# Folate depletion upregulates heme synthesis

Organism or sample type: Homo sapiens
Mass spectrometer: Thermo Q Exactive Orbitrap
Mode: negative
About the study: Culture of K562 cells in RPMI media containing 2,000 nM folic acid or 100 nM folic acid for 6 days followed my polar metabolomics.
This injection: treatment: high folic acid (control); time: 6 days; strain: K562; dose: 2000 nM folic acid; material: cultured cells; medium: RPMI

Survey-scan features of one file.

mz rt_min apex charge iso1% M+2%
418.063 7.94 1.9e5 1 18 -
299.041 7.94 1.7e5 - - -
383.114 7.94 1.3e5 1 6 -
335.089 7.94 1.2e5 1 9 -
113.024 7.94 1.2e5 - - -
139.015 7.94 1.1e5 - - -
141.031 7.94 1.1e5 - - -
103.999 7.94 9.1e4 - - -
377.054 7.94 9.0e4 - - -
313.068 7.94 9.0e4 - - -
129.092 7.94 8.7e4 - - -
322.083 7.96 2.9e5 - - -
289.056 7.96 1.1e5 - - -
285.073 7.98 8.0e5 1 13 -
90.971 7.98 2.2e5 - - -
132.030 7.98 2.1e5 - - -
95.980 7.98 1.8e5 - - -
308.079 7.98 1.4e5 - - -
360.057 7.98 9.9e4 - - -
171.041 7.98 9.9e4 - - -
228.051 7.98 9.6e4 - - -
168.082 7.98 7.9e4 - - -
283.012 8.00 1.9e5 - - -
367.048 8.00 1.3e5 - - -
288.055 8.01 3.1e5 - - -
231.014 8.01 1.4e5 - - -
299.052 8.01 9.6e4 - - -
326.052 8.03 1.3e5 - - -
230.030 8.05 7.2e5 - - -
75.009 8.05 6.2e5 - - -
239.003 8.05 5.3e5 - - -
278.088 8.05 5.1e5 - - -
157.014 8.05 3.5e5 - - -
263.041 8.05 2.7e5 - - -
362.073 8.05 2.5e5 - - -
121.029 8.05 2.1e5 - - -
165.019 8.05 2.0e5 - - -
258.025 8.05 2.0e5 - - -
253.035 8.05 1.6e5 - - -
245.078 8.05 1.5e5 - - -
323.134 8.05 1.5e5 - - -
238.007 8.05 1.5e5 - - -
126.020 8.05 1.3e5 - - -
346.059 8.05 1.3e5 1 34 -
316.981 8.05 1.2e5 - - -
171.030 8.05 1.2e5 - - -
188.056 8.05 1.1e5 - - -
185.009 8.05 1.0e5 - - -
199.025 8.05 8.9e4 - - -
254.031 8.05 8.5e4 - - -
200.020 8.05 8.4e4 - - -
256.046 8.05 8.3e4 - - -
315.064 8.05 7.7e4 - - -
261.061 8.07 9.7e4 - - -
345.075 8.09 7.5e5 1 14 -
260.041 8.09 6.5e5 1 11 -
232.046 8.09 5.4e5 1 10 -
153.019 8.09 4.8e5 - - -
246.062 8.09 4.7e5 1 9 -
76.970 8.09 3.1e5 - - -
170.052 8.09 2.6e5 - - -
236.077 8.09 2.5e5 1 13 -
109.041 8.09 1.9e5 - - -
344.078 8.09 1.8e5 - - -
494.095 8.09 1.6e5 1 18 -
140.035 8.09 1.4e5 - - -
250.056 8.09 1.2e5 - - -
228.015 8.09 1.0e5 - - -
334.992 8.09 8.6e4 - - -
214.007 8.09 8.4e4 - - -
139.004 8.12 4.7e5 - - -
335.043 8.12 1.0e5 - - -
134.987 8.16 6.9e5 - - -
278.041 8.16 2.7e5 - - -
308.067 8.16 2.5e5 - - -
337.089 8.16 2.2e5 - - -
359.071 8.16 2.1e5 - - -
357.030 8.16 1.7e5 - - -
508.092 8.16 1.3e5 - - -
343.033 8.16 1.1e5 - - -
452.071 8.16 1.1e5 - - -
343.126 8.16 9.2e4 - - -
282.025 8.16 9.0e4 - - -
315.036 8.16 8.9e4 - - -
211.001 8.19 5.2e5 - - -
378.098 8.19 2.1e5 - - -
603.070 8.19 1.9e5 - - -
293.036 8.19 1.9e5 - - -
279.091 8.19 1.7e5 - - -
233.154 8.19 1.6e5 - - -
279.108 8.19 1.5e5 - - -
231.051 8.19 1.4e5 - - -
587.093 8.19 1.3e5 - - -
244.009 8.21 2.9e5 - - -
273.025 8.21 2.8e5 - - -
609.087 8.21 9.7e4 - - -
138.037 8.23 7.9e5 - - -
135.015 8.23 5.4e5 - - -
362.037 8.23 4.5e5 - - -
319.031 8.23 4.0e5 - - -
403.062 8.23 3.0e5 - - -
279.001 8.23 2.4e5 - - -
348.056 8.23 2.4e5 - - -
87.009 8.26 7.9e5 - - -
358.042 8.26 7.6e5 - - -
99.009 8.26 7.1e5 - - -
295.025 8.26 5.5e5 - - -
278.928 8.26 5.3e5 - - -
248.041 8.26 5.1e5 - - -
279.028 8.26 4.0e5 - - -
346.117 8.26 3.3e5 - - -
312.036 8.26 3.1e5 - - -
439.035 8.28 8.1e4 - - -
309.023 8.30 8.0e5 - - -
451.068 8.30 7.8e5 - - -
245.030 8.30 5.5e5 - - -
76.012 8.30 4.9e5 - - -
269.030 8.30 4.3e5 - - -
309.014 8.30 4.2e5 - - -
362.073 8.30 3.4e5 - - -
323.060 8.30 2.3e5 - - -
453.031 8.32 1.3e5 - - -
471.042 8.32 1.2e5 - - -
279.176 8.34 3.3e5 - - -
279.078 8.34 3.2e5 - - -
446.054 8.34 2.2e5 - - -
572.080 8.36 9.5e4 - - -
327.036 8.37 7.9e5 - - -
278.041 8.37 4.0e5 - - -
357.030 8.37 3.8e5 - - -
289.020 8.37 2.3e5 - - -
316.067 8.41 4.4e5 - - -
118.014 8.41 3.4e5 - - -
270.025 8.41 3.0e5 - - -
271.022 8.41 1.7e5 - - -
374.036 8.41 1.6e5 - - -
437.072 8.41 1.3e5 - - -
282.025 8.41 1.2e5 - - -
279.073 8.44 6.5e5 - - -
238.072 8.44 1.9e5 - - -
299.041 8.44 1.9e5 - - -
279.023 8.44 1.7e5 - - -
280.040 8.44 1.2e5 - - -
243.061 8.44 1.0e5 - - -
278.998 8.44 9.8e4 - - -
473.083 8.44 9.7e4 - - -
238.035 8.44 7.8e4 - - -
486.110 8.46 7.2e5 1 26 13
310.068 8.46 2.0e5 - - -
246.057 8.46 1.2e5 - - -
318.047 8.48 6.3e5 - - -
211.025 8.48 5.5e5 - - -
217.035 8.48 5.5e5 - - -
279.032 8.48 5.0e5 - - -
365.072 8.48 4.0e5 - - -
230.030 8.48 3.4e5 - - -
166.044 8.48 3.0e5 - - -
308.067 8.48 2.7e5 - - -
257.077 8.48 2.6e5 - - -
278.044 8.48 2.2e5 - - -
262.038 8.48 2.1e5 - - -
268.800 8.48 1.9e5 - - -
423.076 8.48 1.8e5 - - -
114.056 8.48 1.8e5 - - -
321.082 8.48 1.5e5 - - -
426.125 8.48 1.4e5 - - -
287.051 8.48 1.3e5 - - -
277.057 8.48 1.2e5 - - -
392.998 8.48 1.2e5 - - -
279.105 8.48 1.2e5 - - -
279.091 8.48 1.2e5 - - -
235.046 8.48 1.0e5 - - -
337.058 8.48 1.0e5 - - -
288.072 8.48 9.9e4 - - -
287.040 8.48 9.7e4 - - -
371.062 8.48 9.6e4 - - -
375.114 8.50 1.3e5 - - -
388.046 8.51 6.3e5 1 22 -
192.051 8.51 4.7e5 - - -
326.065 8.51 3.2e5 - - -
210.040 8.51 2.8e5 - - -
430.140 8.51 2.8e5 - - -
494.095 8.51 2.5e5 1 37 -
259.046 8.51 1.5e5 - - -
284.041 8.51 1.5e5 - - -
239.077 8.51 1.4e5 - - -
229.046 8.51 1.4e5 - - -
279.082 8.51 1.3e5 - - -
234.062 8.51 1.2e5 - - -
237.004 8.51 1.0e5 - - -
344.110 8.51 9.1e4 - - -
273.025 8.51 8.9e4 - - -
270.062 8.51 8.8e4 - - -
348.087 8.51 8.7e4 - - -
241.000 8.51 8.7e4 - - -
278.931 8.51 8.4e4 - - -
314.052 8.51 8.3e4 - - -
233.049 8.51 8.1e4 - - -
327.035 8.53 4.5e5 - - -
396.078 8.53 2.0e5 - - -
253.035 8.53 1.8e5 - - -
170.009 8.55 7.7e5 - - -
88.004 8.55 6.5e5 - - -
146.867 8.55 6.0e5 - - -
144.870 8.55 5.7e5 - - -
130.889 8.55 5.6e5 - - -
194.997 8.55 4.1e5 - - -
217.083 8.55 4.0e5 - - -
242.030 8.55 3.8e5 - - -
130.015 8.55 3.5e5 - - -
135.012 8.55 3.5e5 - - -
160.025 8.55 3.3e5 - - -
193.035 8.55 3.2e5 - - -
174.041 8.55 3.1e5 - - -
229.035 8.55 3.0e5 - - -
142.014 8.55 2.9e5 - - -
88.040 8.55 2.6e5 - - -
292.067 8.55 2.0e5 - - -
332.062 8.55 1.9e5 - - -
369.013 8.55 1.8e5 - - -
189.052 8.55 1.7e5 - - -
236.077 8.55 1.6e5 - - -
289.057 8.55 1.4e5 - - -
240.003 8.55 1.3e5 - - -
375.093 8.55 1.2e5 - - -
286.912 8.55 1.2e5 - - -
330.046 8.55 1.1e5 - - -
342.047 8.55 9.9e4 - - -
331.067 8.55 9.1e4 - - -
360.057 8.55 9.0e4 - - -
290.088 8.57 6.1e5 1 16 -
275.054 8.57 6.0e5 - - -
232.046 8.57 4.9e5 - - -
321.049 8.57 2.3e5 - - -
316.981 8.57 2.3e5 - - -
382.030 8.57 1.8e5 - - -
272.041 8.57 1.1e5 - - -
238.007 8.59 6.1e5 - - -
285.025 8.59 4.6e5 - - -
170.833 8.59 4.4e5 - - -
223.046 8.59 4.3e5 - - -
201.040 8.59 3.9e5 - - -
263.040 8.59 3.5e5 - - -
260.041 8.59 3.4e5 - - -
161.026 8.59 3.0e5 - - -
203.039 8.59 2.8e5 - - -
116.035 8.59 2.8e5 - - -
127.004 8.59 2.3e5 - - -
290.052 8.59 1.9e5 - - -
391.032 8.59 1.9e5 - - -
156.030 8.59 1.7e5 - - -
221.030 8.59 1.7e5 - - -
186.041 8.59 1.6e5 - - -
283.029 8.59 1.4e5 - - -
443.995 8.59 1.4e5 - - -
283.958 8.59 1.2e5 - - -
228.015 8.59 1.1e5 - - -
242.067 8.59 1.1e5 - - -
351.015 8.59 1.1e5 - - -
225.040 8.59 1.0e5 - - -
493.099 8.59 1.0e5 - - -
264.072 8.59 1.0e5 - - -
317.051 8.59 8.8e4 - - -
461.004 8.59 8.5e4 - - -
349.089 8.59 8.0e4 - - -
390.068 8.59 8.0e4 - - -
254.031 8.59 7.8e4 - - -
291.035 8.61 1.8e5 - - -
319.007 8.61 1.4e5 - - -
378.072 8.61 1.0e5 - - -
298.057 8.62 6.9e5 1 11 -
379.069 8.62 5.6e5 - - -
367.105 8.62 4.0e5 1 8 -
157.014 8.62 4.0e5 - - -
387.053 8.62 3.7e5 - - -
315.093 8.62 3.6e5 - - -
228.051 8.62 3.5e5 - - -
325.083 8.62 3.2e5 - - -
218.067 8.62 3.0e5 - - -
300.035 8.62 3.0e5 - - -
383.027 8.62 3.0e5 - - -
220.046 8.62 2.9e5 - - -
302.051 8.62 2.1e5 - - -
154.999 8.62 2.0e5 - - -
181.014 8.62 1.8e5 - - -
243.014 8.62 1.6e5 - - -
305.051 8.62 1.6e5 - - -
237.124 8.62 1.5e5 - - -
270.038 8.62 1.5e5 - - -
231.062 8.62 1.4e5 - - -
162.839 8.62 1.4e5 - - -
235.046 8.62 1.3e5 - - -
111.009 8.62 1.3e5 - - -
226.035 8.62 1.3e5 - - -
323.063 8.62 1.3e5 - - -
366.109 8.62 1.2e5 - - -
257.066 8.62 1.2e5 - - -
467.102 8.62 1.0e5 - - -
401.120 8.62 1.0e5 - - -
231.051 8.62 9.8e4 - - -
362.073 8.62 9.6e4 - - -
320.063 8.62 9.5e4 - - -
268.046 8.62 9.2e4 - - -
253.056 8.62 9.2e4 - - -
267.015 8.62 9.2e4 - - -
278.077 8.62 8.8e4 - - -
258.025 8.62 8.4e4 - - -
285.073 8.62 8.2e4 - - -
254.043 8.62 8.2e4 - - -
364.069 8.62 7.9e4 - - -
188.020 8.62 7.8e4 - - -
243.051 8.64 2.8e5 - - -
467.046 8.64 2.4e5 1 25 -
542.099 8.64 1.4e5 1 32 -
503.142 8.64 1.3e5 - - -
367.048 8.64 1.3e5 - - -
279.087 8.64 8.7e4 - - -
327.036 8.66 6.2e5 - - -
248.046 8.66 3.6e5 - - -
241.035 8.66 3.1e5 - - -
131.035 8.66 1.9e5 - - -
194.985 8.66 1.7e5 - - -
213.040 8.66 1.7e5 - - -
195.811 8.66 1.6e5 - - -
212.020 8.66 1.5e5 - - -
207.051 8.66 1.2e5 - - -
279.181 8.66 1.2e5 - - -
279.023 8.66 1.1e5 - - -
279.107 8.66 1.0e5 - - -
408.032 8.66 8.3e4 - - -
256.010 8.66 7.8e4 - - -
419.066 8.68 3.0e5 1 11 -
293.049 8.69 5.0e5 - - -
240.015 8.69 2.4e5 - - -
138.019 8.69 1.8e5 - - -
326.051 8.69 1.7e5 - - -
135.013 8.69 1.3e5 - - -
364.118 8.69 1.1e5 - - -
319.030 8.71 1.4e5 - - -
664.119 8.73 6.2e5 - - -
267.025 8.73 5.1e5 1 12 -
262.074 8.73 5.1e5 - - -
439.148 8.73 4.2e5 1 19 -
261.061 8.73 2.3e5 - - -
357.049 8.73 1.8e5 - - -
255.014 8.73 1.6e5 - - -
331.555 8.73 1.6e5 - - -
124.988 8.73 1.3e5 - - -
188.056 8.73 1.3e5 - - -
129.092 8.73 1.2e5 - - -
74.025 8.73 1.0e5 - - -
350.031 8.73 8.0e4 - - -
307.084 8.75 8.6e4 - - -
196.025 8.76 4.8e5 - - -
228.965 8.76 1.3e5 - - -
261.077 8.76 1.2e5 - - -
607.176 8.76 1.0e5 1 27 -
130.087 8.76 1.0e5 - - -
211.001 8.80 4.9e5 - - -
549.174 8.80 3.0e5 1 24 28
300.085 8.80 1.8e5 - - -
227.020 8.80 1.4e5 - - -
665.121 8.80 1.4e5 1 38 -
249.109 8.80 1.4e5 - - -
806.282 8.80 1.2e5 - - -
649.237 8.80 1.0e5 - - -
139.004 8.80 8.5e4 - - -
170.995 8.80 8.0e4 - - -
411.165 8.82 2.4e5 1 20 -
513.198 8.82 1.7e5 - - -
387.165 8.82 8.2e4 - - -
382.550 8.84 5.9e5 2 25 -
152.996 8.84 5.2e5 - - -
328.116 8.84 5.0e5 1 15 -
78.959 8.84 4.2e5 - - -
125.001 8.84 3.2e5 - - -
181.027 8.84 2.9e5 - - -
255.233 8.84 2.9e5 - - -
166.054 8.84 2.7e5 - - -
241.072 8.84 2.7e5 - - -
422.143 8.84 2.5e5 1 13 -
316.116 8.84 2.1e5 1 14 47
167.011 8.84 1.8e5 - - -
230.019 8.84 1.8e5 - - -
182.993 8.84 1.6e5 - - -
213.017 8.84 1.5e5 - - -
141.019 8.84 1.3e5 - - -
436.159 8.86 1.9e5 1 21 -
387.154 8.86 1.4e5 - - -
338.078 8.87 7.0e5 - - -
177.040 8.87 5.4e5 - - -
101.024 8.87 5.3e5 - - -
369.085 8.87 4.8e5 1 11 -
766.112 8.87 2.7e5 1 33 -
302.101 8.87 2.0e5 - - -
254.697 8.87 1.7e5 3 55 -
294.083 8.87 1.4e5 - - -
111.020 8.87 1.2e5 - - -
171.012 8.87 1.1e5 - - -
258.038 8.87 8.2e4 - - -
